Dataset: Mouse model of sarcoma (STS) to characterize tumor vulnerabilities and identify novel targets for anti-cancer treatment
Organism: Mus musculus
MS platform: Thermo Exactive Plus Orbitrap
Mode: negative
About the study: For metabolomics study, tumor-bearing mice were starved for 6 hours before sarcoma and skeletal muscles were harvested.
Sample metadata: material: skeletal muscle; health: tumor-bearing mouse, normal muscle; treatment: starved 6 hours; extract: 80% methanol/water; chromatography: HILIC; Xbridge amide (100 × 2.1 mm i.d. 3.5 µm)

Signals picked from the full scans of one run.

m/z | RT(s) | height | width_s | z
145.118 | 480 | 1.2e5 | 7 | -
471.151 | 480 | 1.1e5 | 5 | -
471.185 | 480 | 6.9e4 | 5 | -
315.997 | 480 | 6.7e4 | 6 | -
152.996 | 480 | 6.5e4 | 7 | -
172.073 | 480 | 6.4e4 | 22 | -
251.962 | 480 | 4.5e4 | 7 | -
185.112 | 480 | 4.2e4 | 36 | -
325.030 | 480 | 3.0e4 | 6 | -
183.018 | 480 | 2.8e4 | 8 | -
171.103 | 480 | 2.8e4 | 26 | -
221.984 | 480 | 2.7e4 | 10 | -
312.026 | 481 | 2.4e5 | 6 | -
474.078 | 481 | 2.0e5 | 6 | -
640.142 | 481 | 1.2e5 | 5 | -
202.012 | 481 | 9.9e4 | 7 | -
219.978 | 481 | 9.8e4 | 10 | -
299.097 | 481 | 6.9e4 | 6 | -
201.088 | 481 | 6.0e4 | 6 | -
228.099 | 481 | 2.1e4 | 10 | -
389.168 | 481 | 1.8e4 | 7 | -
114.020 | 482 | 3.1e5 | 10 | -
387.118 | 482 | 1.6e5 | 7 | 1
223.994 | 482 | 1.5e5 | 7 | -
229.023 | 482 | 1.2e5 | 7 | -
148.062 | 482 | 9.7e4 | 6 | -
259.971 | 482 | 9.7e4 | 18 | -
383.115 | 482 | 9.6e4 | 7 | -
186.038 | 482 | 9.3e4 | 7 | -
415.220 | 482 | 9.3e4 | 7 | -
320.158 | 482 | 8.7e4 | 5 | -
281.031 | 482 | 7.2e4 | 8 | -
231.060 | 482 | 6.0e4 | 5 | -
267.036 | 482 | 6.0e4 | 6 | -
213.049 | 482 | 5.6e4 | 11 | -
334.008 | 482 | 5.3e4 | 5 | -
186.026 | 482 | 4.9e4 | 7 | -
215.046 | 482 | 4.4e4 | 5 | -
129.092 | 482 | 4.3e4 | 25 | -
236.031 | 482 | 3.2e4 | 5 | -
202.003 | 482 | 2.9e4 | 7 | -
296.126 | 482 | 2.0e4 | 6 | -
246.047 | 482 | 1.9e4 | 5 | -
296.883 | 482 | 1.9e4 | 11 | -
289.035 | 482 | 1.8e4 | 10 | -
161.057 | 483 | 2.5e5 | 6 | -
202.083 | 483 | 1.6e5 | 7 | -
157.062 | 483 | 1.3e5 | 6 | -
431.192 | 483 | 1.3e5 | 7 | -
111.020 | 483 | 1.0e5 | 18 | -
175.086 | 483 | 9.5e4 | 6 | -
342.140 | 483 | 9.3e4 | 5 | -
434.119 | 483 | 8.7e4 | 6 | -
230.115 | 483 | 8.4e4 | 6 | -
301.113 | 483 | 6.7e4 | 5 | -
304.188 | 483 | 5.8e4 | 5 | -
251.005 | 483 | 5.7e4 | 10 | -
143.046 | 483 | 4.3e4 | 7 | -
328.124 | 483 | 4.1e4 | 5 | -
558.218 | 483 | 4.0e4 | 6 | -
242.115 | 483 | 3.6e4 | 6 | -
332.078 | 483 | 3.3e4 | 6 | -
132.043 | 483 | 3.1e4 | 6 | -
456.100 | 483 | 2.9e4 | 5 | -
258.071 | 483 | 2.9e4 | 5 | -
416.022 | 483 | 2.8e4 | 32 | -
422.024 | 483 | 2.8e4 | 12 | -
227.115 | 483 | 2.8e4 | 6 | -
125.011 | 483 | 2.6e4 | 29 | -
194.049 | 483 | 2.4e4 | 6 | -
523.057 | 483 | 2.3e4 | 6 | -
144.103 | 484 | 2.9e5 | 6 | 1
349.185 | 484 | 1.9e5 | 5 | -
294.047 | 484 | 1.8e5 | 7 | -
256.092 | 484 | 1.6e5 | 6 | -
196.070 | 484 | 1.5e5 | 9 | -
418.149 | 484 | 1.1e5 | 5 | -
132.080 | 484 | 1.1e5 | 6 | -
333.215 | 484 | 8.6e4 | 5 | -
162.077 | 484 | 7.6e4 | 6 | -
516.205 | 484 | 6.9e4 | 5 | -
299.138 | 484 | 6.2e4 | 6 | -
506.166 | 484 | 5.0e4 | 5 | -
351.024 | 484 | 4.8e4 | 6 | -
371.167 | 484 | 4.5e4 | 5 | -
324.124 | 484 | 4.2e4 | 5 | -
337.092 | 484 | 3.9e4 | 7 | -
306.142 | 484 | 3.3e4 | 5 | -
219.099 | 484 | 2.9e4 | 5 | -
446.152 | 484 | 2.4e4 | 5 | -
453.175 | 484 | 2.1e4 | 7 | -
240.000 | 484 | 2.0e4 | 24 | -
116.935 | 484 | 2.0e4 | 55 | -
603.157 | 484 | 1.7e4 | 12 | -
281.249 | 484 | 1.5e4 | 21 | -
213.037 | 484 | 1.1e4 | 7 | -
158.119 | 486 | 9.4e4 | 6 | -
441.103 | 486 | 7.1e4 | 7 | -
482.128 | 486 | 5.8e4 | 7 | -
211.001 | 486 | 5.6e4 | 16 | -
